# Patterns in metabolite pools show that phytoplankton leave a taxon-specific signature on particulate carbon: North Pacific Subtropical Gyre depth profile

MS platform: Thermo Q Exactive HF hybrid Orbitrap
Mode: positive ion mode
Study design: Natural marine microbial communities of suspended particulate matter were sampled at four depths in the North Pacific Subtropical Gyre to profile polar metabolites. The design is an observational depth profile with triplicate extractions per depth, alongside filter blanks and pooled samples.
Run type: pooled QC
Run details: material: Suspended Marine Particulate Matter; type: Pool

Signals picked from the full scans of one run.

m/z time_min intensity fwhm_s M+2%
106.087 0.77 1.0e6 3 -
130.050 0.77 8.6e5 2 -
175.108 0.77 7.4e5 3 -
112.051 0.78 3.3e6 2 -
143.049 0.78 9.0e5 11 -
123.041 0.78 2.7e7 10 14
164.067 0.78 7.9e6 10 14
104.071 0.78 9.9e5 3 -
165.068 0.78 9.3e5 10 -
143.004 0.78 8.1e5 5 -
169.072 0.78 7.8e5 3 -
244.958 0.78 7.2e5 4 93
94.046 0.79 1.7e7 10 -
117.103 0.79 4.9e6 3 -
115.087 0.79 1.8e6 4 -
94.547 0.79 1.6e6 5 -
111.092 0.79 1.4e6 7 -
97.077 0.79 1.3e6 4 -
254.987 0.79 1.3e6 5 55
99.092 0.79 1.1e6 4 -
113.071 0.79 1.0e6 5 -
129.103 0.79 7.7e5 3 -
142.052 0.79 7.5e5 10 -
94.546 0.79 2.4e6 5 -
122.547 0.79 2.4e6 9 -
133.099 0.79 1.7e6 2 -
151.035 0.80 4.7e7 10 14
167.013 0.80 1.4e7 9 -
128.020 0.80 9.9e6 8 13
152.036 0.80 5.8e6 10 -
124.087 0.80 5.7e6 2 -
160.133 0.80 5.6e6 2 -
139.018 0.80 5.2e6 9 -
182.033 0.80 3.8e6 5 43
118.123 0.80 3.7e6 2 -
143.997 0.80 3.4e6 7 -
101.072 0.80 2.8e6 7 -
141.007 0.80 2.4e6 5 4
159.017 0.80 2.3e6 5 42
146.030 0.80 1.9e6 2 -
146.069 0.80 1.5e6 2 -
186.061 0.80 1.3e6 2 -
129.020 0.80 1.2e6 8 -
118.035 0.80 1.0e6 8 -
129.053 0.80 8.9e5 2 -
116.002 0.80 8.6e5 6 -
102.092 0.80 7.4e5 5 -
204.123 0.80 7.1e5 3 -
180.073 0.80 2.0e6 11 -
375.038 0.80 1.6e6 2 -
229.043 0.80 1.1e6 2 -
370.053 0.80 1.1e6 2 -
152.071 0.80 8.6e5 3 -
397.020 0.80 7.6e5 2 -
226.550 0.80 7.1e5 2 -
353.056 0.81 3.1e6 2 -
348.071 0.81 2.0e6 2 -
357.166 0.81 9.1e5 4 -
155.082 0.81 5.7e6 3 -
163.133 0.81 4.0e6 41 -
228.069 0.81 2.5e6 2 -
231.117 0.81 1.5e6 1 -
227.082 0.83 1.3e6 2 15
110.021 0.83 9.8e5 7 -
232.061 0.83 8.2e5 2 -
124.042 0.84 2.3e6 3 -
138.055 0.84 1.1e7 5 -
201.124 0.84 8.7e5 3 -
126.103 0.85 1.4e6 7 -
131.082 0.86 2.0e6 5 -
98.072 0.86 9.1e5 6 -
103.087 0.86 8.3e5 7 -
99.056 0.86 7.6e5 7 -
176.128 0.88 6.7e5 2 -
170.118 0.89 1.3e6 2 -
157.097 0.89 7.8e5 5 -
214.090 0.89 6.6e7 164 5
95.050 0.89 5.8e6 4 -
158.027 0.89 2.3e6 164 -
141.001 0.89 1.6e6 152 4
246.098 0.89 8.8e5 2 -
160.133 0.90 6.2e6 2 -
193.090 0.90 5.3e6 2 -
171.085 0.90 3.3e6 2 -
153.074 0.90 2.7e6 1 2
166.086 0.90 2.7e6 2 -
303.155 0.90 1.8e6 1 -
112.051 0.90 1.3e6 1 -
204.123 0.90 1.0e6 1 -
131.071 0.90 9.6e5 2 -
228.135 0.90 7.1e5 2 -
132.102 0.90 5.4e6 2 -
124.040 0.90 5.3e6 1 -
158.154 0.90 3.5e6 2 -
158.118 0.90 9.4e5 1 -
124.041 0.91 1.6e6 3 -
139.050 0.91 1.0e6 1 -
136.062 0.91 1.0e7 1 -
152.057 0.93 4.7e7 2 -
173.079 0.93 1.2e7 2 -
